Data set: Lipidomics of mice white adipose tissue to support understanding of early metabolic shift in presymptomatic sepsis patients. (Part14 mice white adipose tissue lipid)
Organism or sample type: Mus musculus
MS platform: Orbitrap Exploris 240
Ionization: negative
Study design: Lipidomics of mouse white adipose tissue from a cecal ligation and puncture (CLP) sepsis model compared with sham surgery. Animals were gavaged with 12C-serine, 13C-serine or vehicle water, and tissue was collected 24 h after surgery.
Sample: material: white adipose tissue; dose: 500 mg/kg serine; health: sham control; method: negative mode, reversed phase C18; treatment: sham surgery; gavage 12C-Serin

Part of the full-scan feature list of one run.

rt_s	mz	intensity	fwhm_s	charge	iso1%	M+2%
730	1138.063	2.4e5	12	1	81	66
730	1100.090	1.9e5	10	1	97	-
731	1136.065	1.6e5	12	1	94	-
731	1091.061	1.3e5	11	-	-	-
731	1128.036	1.1e5	11	1	86	85
731	1079.188	1.2e5	11	-	-	-
733	219.892	1.7e5	126	-	-	-
733	204.974	1.0e5	123	-	-	-
735	1025.161	3.2e5	13	1	101	88
735	1198.029	1.1e5	13	-	-	-
737	806.591	1.0e5	15	-	-	-
737	1199.029	9.6e4	13	1	85	54
747	212.911	1.0e5	3	-	-	-
749	726.325	4.0e5	12	-	-	-
750	730.320	1.7e5	13	-	-	-
750	738.351	1.0e5	13	-	-	-
751	341.049	2.3e5	128	-	-	-
752	728.322	4.0e5	12	1	37	-
752	727.328	1.9e5	11	-	-	-
752	736.354	1.7e5	9	-	-	-
753	1065.187	2.1e5	10	-	-	-
753	1060.167	1.0e5	10	1	53	-
754	1055.156	7.5e5	12	-	-	-
754	1050.121	4.5e5	12	-	-	-
754	726.544	1.6e5	12	-	-	-
754	1067.127	1.1e5	11	1	81	-
755	1066.184	1.8e5	8	-	-	-
755	1160.053	1.3e5	12	1	98	-
755	1068.203	9.4e4	12	1	84	-
755	1154.022	8.7e4	12	-	-	-
755	1034.098	6.4e5	12	1	84	-
755	855.659	1.6e5	12	1	64	23
755	1070.206	1.0e5	11	1	67	-
755	1042.135	9.3e4	10	1	101	-
756	1064.186	2.2e5	9	-	-	-
756	1069.132	1.2e5	10	1	64	-
756	1106.135	1.0e5	7	1	49	-
757	1049.123	7.6e5	11	-	-	-
757	1037.230	7.6e5	11	1	53	30
757	1051.118	1.8e5	11	-	-	-
757	1152.025	1.2e5	12	1	91	-
758	1025.161	1.7e5	12	1	100	-
758	1162.052	1.4e5	12	1	99	58
758	1141.141	1.3e5	10	-	-	-
758	1008.236	8.7e4	12	-	-	-
758	832.607	4.0e5	16	1	60	-
760	1053.169	9.1e4	18	-	-	-
762	829.643	8.9e4	14	-	-	-
762	1062.064	2.3e5	9	1	73	54
762	1060.065	1.5e5	10	1	93	-
762	1052.037	1.0e5	10	1	78	-
763	1052.172	9.0e4	11	-	-	-
764	1070.095	9.4e4	10	1	69	103
766	201.802	1.1e5	34	-	-	-
767	1092.058	8.0e5	11	-	-	-
768	1090.060	5.8e5	11	1	90	-
768	1104.084	4.7e5	12	-	-	-
769	1093.058	5.7e5	11	1	85	-
769	1084.169	2.4e5	11	1	48	27
769	1096.052	1.6e5	12	1	54	-
769	297.869	1.2e5	130	-	-	-
770	1003.170	5.0e5	11	1	70	49
770	1001.171	4.2e5	11	1	94	-
770	1106.083	1.3e5	12	1	57	-
770	1032.188	1.0e5	11	-	-	-
772	752.340	7.1e5	12	1	45	102
772	681.512	1.6e5	12	1	35	-
772	757.338	1.1e5	10	1	45	-
774	762.369	2.5e5	11	1	51	74
774	749.499	8.7e4	13	1	48	-
775	756.336	2.4e5	12	-	-	-
779	212.911	8.8e4	5	-	-	-
780	610.541	1.2e5	10	-	-	-
781	299.866	1.2e5	146	-	-	-
781	220.814	1.0e5	19	-	-	-
783	1092.058	7.9e5	5	1	70	66
783	1090.059	5.4e5	5	1	95	-
783	1057.089	9.2e4	6	-	-	-
783	349.944	8.9e4	121	-	-	-
783	1084.168	3.4e5	7	1	55	-
783	1150.022	1.4e5	5	1	100	-
783	1138.063	1.4e5	6	1	77	-
783	218.817	1.1e5	10	-	-	-
783	1170.084	9.1e4	5	-	-	-
783	1252.106	8.7e4	2	-	-	-
784	1110.117	5.0e5	7	1	106	96
784	1162.052	3.0e5	5	1	74	48
784	1160.053	2.3e5	5	1	76	-
784	504.135	2.1e5	14	-	-	-
784	1152.022	1.8e5	4	1	90	77
784	1055.091	9.6e4	5	-	-	-
784	1127.173	9.5e4	6	1	83	-
784	1098.094	9.0e4	5	-	-	-
785	1089.154	1.8e5	5	1	104	76
785	1038.198	1.3e5	5	1	80	72
785	1037.196	1.2e5	5	-	-	-
785	618.221	9.5e4	9	-	-	-
785	416.074	9.4e4	24	-	-	-
785	1063.137	4.2e5	4	1	77	38
785	261.892	3.3e5	146	-	-	-
785	1015.198	3.3e5	7	1	52	-
785	1061.138	3.0e5	4	-	-	-
785	502.137	3.0e5	25	-	-	-
785	512.166	1.9e5	8	1	30	-
785	275.824	9.0e4	19	-	-	-
786	493.242	3.0e5	8	1	27	-
786	1230.204	2.6e5	5	-	-	-
786	805.105	2.4e5	5	1	50	-
786	880.142	2.0e5	5	1	52	-
786	972.190	1.2e5	4	-	-	-
786	606.196	1.1e5	7	-	-	-
786	806.377	1.1e5	5	1	62	66
786	433.871	1.0e5	8	-	-	-
786	391.887	8.8e4	5	-	-	-
787	756.336	8.1e5	5	1	40	-
787	221.025	3.1e5	9	-	-	-
787	775.347	2.3e5	5	1	42	81
787	936.113	1.9e5	4	1	92	-
787	420.841	1.4e5	8	1	40	-
787	897.153	1.4e5	7	-	-	-
787	1066.135	1.3e5	8	-	-	-
787	750.345	1.3e5	5	-	-	-
787	1233.200	1.1e5	5	-	-	-
787	259.934	1.0e5	6	-	-	-
787	608.193	1.0e5	7	-	-	-
787	626.253	9.7e4	5	-	-	-
787	749.499	6.4e5	4	1	37	-
787	325.184	5.8e5	17	1	21	-
787	753.473	5.0e5	5	1	48	-
787	680.515	4.5e5	5	-	-	-
787	492.108	3.3e5	7	1	25	98
787	297.153	2.1e5	8	-	-	-
787	796.347	1.9e5	4	1	45	105
787	421.226	1.7e5	5	-	-	-
787	671.483	1.6e5	5	-	-	-
787	496.103	1.5e5	5	-	-	-
787	797.480	1.3e5	4	-	-	-
787	205.988	1.1e5	6	-	-	-
787	444.105	1.0e5	7	-	-	-
787	312.172	1.0e5	8	-	-	-
787	522.195	9.4e4	7	-	-	-
788	1118.209	7.6e5	5	-	-	-
788	1178.185	2.9e5	4	-	-	-
788	1120.206	2.3e5	3	-	-	-
788	772.398	2.3e5	4	1	39	-
788	698.502	1.9e5	3	1	39	-
788	748.502	1.4e5	4	-	-	-
789	339.200	4.0e5	14	1	25	-
789	1236.145	3.4e5	4	1	89	-
789	1235.145	2.5e5	10	-	-	-
789	1086.217	2.3e5	3	1	80	-
789	1085.217	1.8e5	4	-	-	-
789	1223.183	1.5e5	5	-	-	-
789	1148.095	1.5e5	8	-	-	-
789	1221.183	1.3e5	3	-	-	-
789	239.903	1.2e5	8	-	-	-
789	371.901	1.2e5	5	-	-	-
789	377.272	1.1e5	8	-	-	-
789	683.172	2.6e5	3	1	63	-
790	1238.142	4.8e5	6	1	106	-
790	1241.137	3.7e5	5	-	-	-
790	1204.133	2.7e5	11	1	110	-
791	576.863	2.3e5	8	-	-	-
791	1257.146	2.2e5	6	-	-	-
791	1216.102	7.4e5	5	1	109	98
791	1229.203	3.1e5	8	-	-	-
791	1212.159	2.5e5	15	-	-	-
792	1125.267	8.2e5	5	1	96	-
792	203.074	6.6e5	5	-	-	-
792	227.495	4.2e5	4	-	-	-
792	1214.102	4.1e5	6	1	121	-
792	1249.172	3.7e5	5	-	-	-
792	935.110	3.5e5	6	-	-	-
792	1144.159	3.3e5	6	-	-	-
792	299.045	2.5e5	5	-	-	-
793	1119.202	6.4e5	8	-	-	-
793	1195.153	5.1e5	5	-	-	-
793	201.071	4.8e5	4	-	-	-
793	803.195	3.1e5	5	-	-	-
793	1203.128	3.1e5	10	-	-	-
793	242.943	7.6e5	33	-	-	-
793	953.121	4.5e5	3	1	63	-
793	636.557	4.2e5	3	-	-	-
793	937.110	3.4e5	4	-	-	-
793	1026.232	3.0e5	4	-	-	-
793	981.116	2.6e5	5	-	-	-
793	983.114	2.3e5	6	-	-	-
794	1227.152	2.8e5	3	-	-	-
794	921.149	2.5e5	3	-	-	-
794	492.109	1.8e5	20	-	-	-
794	1002.103	1.7e5	3	-	-	-
795	788.385	6.5e5	3	1	38	70
795	706.530	3.1e5	3	-	-	-
795	491.359	3.0e5	24	1	45	-
795	1223.186	2.6e5	5	1	83	-
795	779.488	2.2e5	3	-	-	-
795	775.515	2.0e5	3	-	-	-
795	770.570	1.3e5	7	-	-	-
796	778.356	7.4e5	5	1	50	97
796	782.352	3.1e5	3	-	-	-
796	210.950	2.3e5	11	-	-	-
796	494.106	2.1e5	9	-	-	-
796	512.166	2.3e5	11	-	-	-
796	256.955	1.8e5	19	-	-	-
796	1200.118	1.1e5	3	-	-	-
796	271.921	1.0e5	9	-	-	-
796	594.122	9.0e4	5	-	-	-
797	1161.218	6.1e5	4	1	100	108
797	502.137	3.1e5	16	-	-	-
797	1213.156	2.4e5	22	-	-	-
797	352.853	9.2e4	5	-	-	-
798	817.644	3.0e5	3	1	42	-
798	493.242	2.8e5	13	1	27	-
798	1293.167	2.5e5	13	1	81	53
798	504.135	2.1e5	10	1	29	-
798	1092.058	1.6e5	3	-	-	-
798	743.139	8.9e4	6	-	-	-
798	1030.185	8.0e5	3	1	70	35
798	1083.185	5.3e5	5	1	36	-
798	1101.093	2.9e5	5	-	-	-
798	949.162	2.2e5	7	-	-	-
798	950.164	2.2e5	6	-	-	-
798	299.002	1.6e5	14	-	-	-
798	1104.087	1.5e5	3	-	-	-
798	1039.210	1.2e5	5	-	-	-
798	1090.057	1.1e5	3	-	-	-
798	1368.185	1.0e5	3	-	-	-
798	1174.102	9.4e4	3	-	-	-
798	1302.043	9.3e4	3	-	-	-
799	219.845	3.8e5	20	-	-	-
799	207.837	3.3e5	19	-	-	-
800	607.328	1.2e5	14	-	-	-
800	261.892	2.8e5	18	-	-	-
800	263.889	1.8e5	16	-	-	-
801	229.921	2.2e5	18	-	-	-
801	416.074	9.2e4	5	-	-	-
802	749.382	2.1e5	3	-	-	-
802	747.385	2.0e5	3	-	-	-
802	368.889	1.3e5	9	-	-	-
802	418.071	1.3e5	6	-	-	-
802	574.178	9.1e4	10	-	-	-
802	609.557	5.9e5	5	1	42	-
802	1290.172	5.0e5	12	1	83	81
802	989.729	4.3e5	7	1	66	-
802	1289.171	3.5e5	14	-	-	-
802	1157.180	2.1e5	7	-	-	-
802	599.529	2.1e5	5	-	-	-
802	955.123	2.0e5	6	-	-	-
802	626.547	1.8e5	6	-	-	-
802	1236.152	1.8e5	12	1	92	-
802	1183.204	1.5e5	7	-	-	-
802	1311.072	1.4e5	8	-	-	-
802	209.834	1.4e5	18	-	-	-
802	626.253	1.3e5	12	-	-	-
802	606.196	8.9e4	7	-	-	-
803	1238.168	2.2e5	8	-	-	-
803	1115.059	1.2e5	6	-	-	-
803	1162.135	1.0e5	5	-	-	-
803	306.919	9.2e4	8	-	-	-
804	935.111	7.1e5	5	1	69	60
804	1180.204	4.0e5	11	1	71	-
804	1017.198	2.3e5	9	-	-	-
804	1240.167	1.7e5	11	-	-	-
804	873.670	1.4e5	5	-	-	-
804	1186.139	1.2e5	6	-	-	-
804	444.105	1.1e5	12	-	-	-
804	1152.022	6.0e5	4	1	79	74
804	1252.105	4.3e5	7	1	52	47
804	1084.152	3.6e5	5	-	-	-
804	1251.105	2.6e5	6	-	-	-
804	1234.195	2.6e5	11	-	-	-
804	953.125	2.0e5	6	-	-	-
804	255.822	1.4e5	14	-	-	-
804	1011.132	1.4e5	4	-	-	-
804	227.495	1.4e5	5	-	-	-
804	299.866	1.4e5	12	-	-	-
804	1118.062	1.1e5	7	-	-	-
805	1170.083	5.2e5	5	1	84	103
805	843.659	3.3e5	5	1	47	-
805	1150.025	3.3e5	5	1	96	-
805	778.574	2.3e5	3	-	-	-
805	1097.158	1.8e5	5	-	-	-
805	341.049	1.6e5	18	-	-	-
806	1021.220	4.6e5	3	1	60	35
806	745.137	1.3e5	3	-	-	-
806	1019.221	6.5e5	3	-	-	-
806	1214.155	1.8e5	13	-	-	-
806	297.869	1.3e5	20	-	-	-
806	1078.098	1.3e5	3	-	-	-
806	1260.135	9.9e4	7	-	-	-
807	995.260	4.1e5	3	1	96	94
807	221.842	2.4e5	19	-	-	-
808	221.025	2.8e5	21	-	-	-
808	616.224	2.0e5	18	-	-	-
808	692.340	3.2e5	4	1	47	-
808	377.273	1.6e5	25	-	-	-
808	416.074	1.5e5	8	-	-	-
809	1151.189	4.6e5	5	-	-	-
809	1155.188	4.2e5	4	1	56	-
809	1182.203	1.9e5	10	-	-	-
809	1312.071	1.6e5	17	1	101	100
809	1003.103	1.3e5	9	-	-	-
809	1302.040	1.1e5	6	-	-	-
809	305.936	9.7e4	14	-	-	-
810	894.156	6.7e5	3	-	-	-
810	1206.097	6.4e5	3	1	60	48
810	1037.196	5.3e5	4	1	91	79
810	1024.176	5.1e5	5	-	-	-
810	1205.101	4.5e5	3	-	-	-
810	972.190	3.8e5	3	-	-	-
810	231.932	2.7e5	3	-	-	-
810	1101.169	2.4e5	4	-	-	-
810	1055.093	2.0e5	6	1	80	-
810	618.222	1.7e5	15	-	-	-
810	1116.061	1.6e5	7	1	98	-
810	1097.206	1.5e5	3	-	-	-
810	1310.073	1.3e5	7	-	-	-
810	241.947	1.2e5	8	-	-	-
810	235.926	7.9e5	23	-	-	-
810	1214.132	5.8e5	3	1	116	88
810	1125.172	5.0e5	3	1	94	69
810	1098.096	4.0e5	2	1	61	-
810	1204.099	3.6e5	3	-	-	-
810	239.949	3.6e5	3	-	-	-
810	352.853	3.2e5	4	-	-	-
810	1218.130	3.1e5	3	1	41	-
810	1117.137	3.0e5	3	-	-	-
810	215.868	2.7e5	18	-	-	-
810	205.988	2.7e5	5	-	-	-
810	221.889	2.5e5	6	-	-	-
810	225.897	2.5e5	6	-	-	-
810	420.841	2.4e5	4	-	-	-
810	1240.075	2.1e5	10	1	73	103
810	313.968	1.6e5	14	-	-	-
810	488.828	1.5e5	7	-	-	-
810	1103.163	1.5e5	3	-	-	-
810	219.892	1.5e5	18	-	-	-
810	231.918	1.4e5	6	-	-	-
810	303.939	1.4e5	16	-	-	-
810	271.921	1.2e5	8	-	-	-
810	418.071	1.2e5	6	-	-	-
810	227.895	9.2e4	6	-	-	-
811	205.840	3.2e5	20	-	-	-
811	217.865	2.3e5	5	-	-	-
811	1303.042	1.4e5	6	-	-	-
811	1267.227	1.6e5	5	-	-	-
811	461.115	1.3e5	5	-	-	-
811	238.932	9.4e4	7	-	-	-
812	1031.095	6.9e5	3	-	-	-
812	1030.095	6.1e5	4	-	-	-
812	833.189	2.6e5	4	-	-	-
812	1036.087	1.5e5	3	-	-	-
812	1311.074	1.4e5	3	-	-	-
812	1266.229	1.3e5	3	-	-	-
812	259.934	1.0e5	20	-	-	-
813	593.122	6.8e5	4	1	62	-
813	834.189	3.2e5	3	-	-	-
813	1050.151	2.6e5	3	1	85	80
813	746.138	2.4e5	3	-	-	-
813	368.889	1.4e5	3	-	-	-
813	728.560	3.6e5	5	1	65	-
813	1214.152	1.6e5	3	-	-	-
814	1114.113	5.0e5	2	-	-	-
814	1138.205	3.3e5	3	-	-	-
814	1113.246	2.8e5	3	-	-	-
814	949.163	1.7e5	3	1	78	-
815	1007.166	3.8e5	3	-	-	-
815	1073.166	2.8e5	5	-	-	-
816	1268.167	5.7e5	6	-	-	-
816	1315.155	3.6e5	5	1	87	-
816	1290.118	2.7e5	4	-	-	-
816	1288.270	2.0e5	5	-	-	-
816	987.633	1.8e5	5	-	-	-
817	925.662	7.4e5	5	1	76	-
817	203.074	7.4e5	4	-	-	-
817	877.214	6.6e5	3	-	-	-
817	201.071	3.2e5	5	-	-	-
817	1176.107	2.5e5	6	-	-	-
817	899.646	6.8e5	5	1	53	-
817	993.651	3.8e5	3	-	-	-
817	848.649	3.0e5	3	-	-	-
817	1312.156	2.9e5	4	1	102	-
817	227.492	2.9e5	3	-	-	-
817	1071.167	2.7e5	6	-	-	-
817	936.112	2.4e5	6	-	-	-
817	1204.282	2.4e5	5	-	-	-
817	1221.183	2.3e5	5	1	93	85
817	847.645	1.6e5	6	-	-	-
818	967.633	2.9e5	3	-	-	-
818	863.184	2.8e5	3	-	-	-
818	1323.192	2.1e5	5	1	92	104
819	593.122	7.5e5	5	1	58	42
819	906.229	5.2e5	5	-	-	-
819	1314.157	4.4e5	5	-	-	-
819	1290.176	2.9e5	8	-	-	-
819	862.184	2.9e5	3	-	-	-
819	1269.171	2.0e5	4	-	-	-
819	461.116	2.0e5	4	-	-	-
819	1021.220	6.4e5	5	1	58	29
819	1099.195	6.2e5	7	1	78	58
